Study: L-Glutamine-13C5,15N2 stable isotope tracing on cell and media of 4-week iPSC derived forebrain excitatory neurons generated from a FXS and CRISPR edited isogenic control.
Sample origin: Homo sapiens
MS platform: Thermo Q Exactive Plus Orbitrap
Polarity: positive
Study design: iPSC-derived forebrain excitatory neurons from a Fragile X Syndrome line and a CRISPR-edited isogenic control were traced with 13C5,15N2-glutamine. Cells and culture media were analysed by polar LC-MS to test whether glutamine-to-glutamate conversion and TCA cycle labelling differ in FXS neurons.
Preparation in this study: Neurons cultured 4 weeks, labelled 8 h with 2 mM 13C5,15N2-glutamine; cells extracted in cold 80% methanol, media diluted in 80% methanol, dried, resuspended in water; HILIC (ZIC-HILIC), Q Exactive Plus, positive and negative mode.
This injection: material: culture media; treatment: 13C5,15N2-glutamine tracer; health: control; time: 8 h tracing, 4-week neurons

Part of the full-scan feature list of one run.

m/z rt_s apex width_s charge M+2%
175.148 128 2.4e5 13 - -
149.060 128 2.4e5 9 - -
235.169 128 2.3e5 9 - -
408.260 128 2.2e5 16 - -
127.112 128 1.9e5 14 - -
814.625 129 7.2e5 21 - -
780.589 129 5.2e5 33 1 -
279.093 129 5.1e5 9 - -
227.128 129 4.9e5 24 - -
675.544 129 4.1e5 17 - -
346.222 129 3.7e5 16 - -
348.238 129 3.2e5 14 - -
298.222 129 3.0e5 16 - -
135.102 129 2.6e5 9 - -
684.203 129 2.3e5 24 - -
721.556 129 2.2e5 23 - -
701.560 129 2.1e5 16 - -
276.180 129 1.4e5 20 - -
179.128 131 5.9e5 19 - -
386.275 131 5.5e5 6 - -
747.572 131 4.6e5 20 1 -
745.557 131 4.5e5 23 - -
520.509 131 4.2e5 11 - -
798.598 131 4.0e5 24 - -
474.327 131 3.7e5 9 - -
127.076 131 3.1e5 21 - -
262.165 131 3.1e5 11 - -
814.687 131 2.6e5 23 - -
235.154 131 2.5e5 11 - -
199.133 131 2.4e5 17 - -
81.730 131 2.3e5 24 - -
131.070 131 2.3e5 26 - -
188.128 132 5.8e5 14 - -
101.060 132 5.4e5 23 - -
305.136 132 4.9e5 9 - -
119.086 132 4.7e5 27 - -
340.158 132 4.0e5 19 - -
163.075 132 3.9e5 27 - -
522.355 132 3.7e5 13 - -
223.133 132 3.6e5 16 - -
364.233 132 3.5e5 23 - -
366.249 132 3.5e5 16 - -
720.588 132 2.8e5 24 - -
251.185 132 2.7e5 10 - -
276.142 132 2.6e5 16 - -
204.105 132 2.6e5 9 - -
334.223 132 2.5e5 19 - -
524.371 132 2.5e5 13 - -
114.038 134 7.0e5 10 - -
372.259 134 6.7e5 11 - -
416.285 134 4.3e5 7 - -
336.202 134 3.9e5 20 - -
261.110 134 3.7e5 20 - -
251.128 134 3.6e5 17 - -
139.075 134 3.2e5 29 - -
306.191 134 2.5e5 16 - -
290.160 134 2.2e5 13 - -
165.091 135 5.8e5 27 - -
159.117 135 5.2e5 14 - -
99.081 135 5.1e5 24 - -
230.248 135 3.8e5 14 - -
273.091 135 3.5e5 22 - -
311.206 135 3.0e5 10 - -
402.270 135 2.8e5 9 - -
196.154 135 2.3e5 14 - -
169.086 137 5.2e5 23 - -
494.324 137 5.0e5 11 - -
476.306 137 4.4e5 6 - -
155.107 137 4.0e5 27 - -
360.202 137 3.4e5 7 - -
197.117 137 3.1e5 26 - -
272.258 137 2.8e5 7 - -
520.335 137 2.5e5 10 - -
382.244 137 1.6e5 13 - -
358.243 138 5.7e5 13 - -
147.081 138 2.4e5 14 - -
195.102 138 1.8e5 23 - -
225.112 138 1.6e5 10 - -
172.097 138 1.6e5 42 - -
271.154 138 1.2e5 9 - -
314.217 139 5.5e5 13 - -
813.683 139 4.3e5 27 - -
432.280 139 4.1e5 10 - -
198.185 139 2.4e5 6 - -
289.248 139 2.2e5 6 - -
309.127 139 1.9e5 6 - -
228.232 139 1.6e5 183 - -
343.296 141 3.9e5 9 - -
220.133 141 2.2e5 16 - -
216.232 141 2.1e5 16 - -
782.603 141 1.9e5 36 - -
117.091 141 1.7e5 9 - -
100.076 142 6.5e5 47 - -
144.102 142 5.7e5 24 - -
388.254 142 5.0e5 10 - -
417.154 142 4.5e5 6 - -
352.233 142 4.4e5 17 - -
462.212 142 3.5e5 14 - -
117.103 142 3.1e5 30 - -
209.154 142 3.0e5 7 - -
434.181 142 2.4e5 7 - -
224.074 142 1.8e5 9 - -
157.142 142 1.8e5 14 - -
216.196 142 1.7e5 14 - -
93.070 142 1.2e5 13 - -
183.102 144 4.7e5 26 - -
526.222 144 3.9e5 4 - -
558.249 144 3.9e5 4 - -
212.165 144 3.8e5 7 - -
202.086 144 3.6e5 12 - -
221.170 144 3.1e5 9 - -
297.191 144 2.4e5 9 - -
287.233 144 2.2e5 9 - -
201.112 144 2.0e5 7 - -
193.134 144 1.8e5 12 - -
111.044 144 1.6e5 12 - -
198.113 144 1.6e5 9 - -
193.086 144 1.3e5 13 - -
260.186 144 1.2e5 13 - -
300.202 145 6.9e5 7 - -
149.096 145 6.7e5 13 - -
283.175 145 6.6e5 6 - -
86.061 145 6.4e5 32 - -
285.133 145 5.4e5 9 - -
368.229 145 5.0e5 6 - -
131.086 145 4.3e5 13 - -
219.113 145 4.2e5 13 - -
190.107 145 4.1e5 12 - -
186.113 145 3.9e5 16 - -
231.120 145 3.9e5 13 - -
194.118 145 3.7e5 23 - -
121.086 145 3.7e5 16 - -
194.081 145 3.5e5 9 - -
256.175 145 3.5e5 7 - -
402.212 145 3.2e5 6 - -
196.097 145 3.1e5 10 - -
180.102 145 2.8e5 16 - -
227.175 145 2.7e5 23 - -
142.086 145 2.7e5 20 - -
187.144 145 2.6e5 17 - -
198.149 145 2.5e5 7 - -
354.145 145 2.5e5 9 - -
340.259 145 2.1e5 10 - -
125.060 145 2.1e5 29 - -
122.081 145 1.7e5 150 - -
257.149 145 1.7e5 6 - -
200.128 145 1.6e5 7 - -
224.149 145 1.6e5 17 - -
190.054 145 1.6e5 16 - -
137.060 145 1.6e5 7 - -
83.050 145 1.5e5 10 - -
145.101 145 1.4e5 16 - -
301.128 145 1.4e5 14 - -
154.086 145 1.4e5 12 - -
191.139 145 1.2e5 10 - -
244.098 147 4.2e5 96 - -
158.118 147 2.8e5 14 - -
206.058 147 2.5e5 14 - -
142.123 147 2.3e5 10 - -
170.118 147 2.0e5 75 - -
126.092 147 1.6e5 14 - -
118.123 147 1.5e5 39 - -
228.123 147 1.3e5 10 - -
456.126 148 4.1e5 12 - -
267.145 148 3.5e5 26 - -
323.110 148 3.0e5 16 - -
224.112 148 2.1e5 32 - -
174.149 148 2.0e5 13 - -
140.107 148 1.5e5 24 - -
122.097 148 1.5e5 24 - -
186.124 148 1.0e5 26 - -
128.107 148 1.0e5 26 - -
267.174 149 4.8e5 25 - -
422.084 149 2.2e5 14 - -
194.085 149 2.2e5 33 - -
212.149 151 1.5e5 12 - -
105.045 151 1.4e5 40 - -
211.181 151 1.1e5 23 - -
178.086 151 6.5e4 12 - -
611.185 151 5.6e4 17 - -
197.128 152 5.7e4 27 - -
323.089 154 1.9e5 17 - -
117.066 154 6.2e4 62 - -
158.081 155 9.6e4 65 - -
155.118 157 2.1e5 25 - -
207.107 157 5.4e4 26 - -
239.128 158 4.8e4 29 - -
162.076 158 4.0e4 13 - -
338.146 160 3.2e5 35 - -
360.362 160 1.2e5 30 - -
258.170 160 6.1e4 17 - -
122.060 160 5.4e4 26 - -
206.104 161 4.2e5 40 - -
181.026 161 1.5e5 17 - -
184.133 161 4.7e4 28 - -
160.076 162 4.2e5 25 1 -
260.072 162 1.4e5 68 - -
152.071 164 1.3e5 58 - -
124.076 164 8.6e4 45 - -
142.159 164 7.0e4 42 - -
